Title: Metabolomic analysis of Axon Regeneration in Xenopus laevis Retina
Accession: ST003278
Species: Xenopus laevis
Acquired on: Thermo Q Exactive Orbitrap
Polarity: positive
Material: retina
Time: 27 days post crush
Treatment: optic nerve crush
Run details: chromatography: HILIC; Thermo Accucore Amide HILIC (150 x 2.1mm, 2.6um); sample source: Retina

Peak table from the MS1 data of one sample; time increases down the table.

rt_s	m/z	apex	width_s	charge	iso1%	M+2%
71	268.2110	1.7e5	4	-	-	-
71	342.3357	1.7e5	3	-	-	-
72	393.2081	2.4e5	3	-	-	-
76	116.1072	1.7e6	3	-	-	-
76	119.1181	1.7e6	3	-	-	-
76	284.3225	1.6e6	5	-	-	-
76	81.0453	1.6e6	6	-	-	-
76	103.0951	1.5e6	5	-	-	-
76	160.1331	1.5e6	3	-	-	-
76	641.3655	1.4e6	3	-	-	-
76	203.1752	1.3e6	3	-	-	-
76	587.2739	1.3e6	3	-	-	-
76	146.9802	1.2e6	3	-	-	-
76	153.1385	1.2e6	3	-	-	-
76	283.3186	1.2e6	3	-	-	-
76	219.0948	1.1e6	3	-	-	-
76	100.1125	1.1e6	3	-	-	-
76	123.0792	1.1e6	4	-	-	-
76	251.1850	1.0e6	3	-	-	-
76	90.9771	9.4e5	3	-	-	-
76	111.0919	9.2e5	3	-	-	-
76	234.2043	8.6e5	3	-	-	-
76	193.1811	8.4e5	3	-	-	-
76	284.3374	8.4e5	3	-	-	-
76	102.1281	7.8e5	4	-	-	-
76	531.3861	7.8e5	3	-	-	-
76	129.1387	7.1e5	3	-	-	-
76	121.9745	7.0e5	3	-	-	-
76	340.3206	6.2e5	3	-	-	-
76	277.0774	6.2e5	3	-	-	-
76	591.3861	5.9e5	3	-	-	-
76	459.3075	5.2e5	4	1	15	-
76	148.9933	5.1e5	3	-	-	-
76	575.4120	4.8e5	3	-	-	-
76	702.5357	4.5e5	4	-	-	-
76	763.3787	4.3e5	3	-	-	-
76	773.4435	3.7e5	4	-	-	-
76	549.3390	3.4e5	4	-	-	-
76	607.3806	3.1e5	8	-	-	-
76	91.0537	3.0e5	5	-	-	-
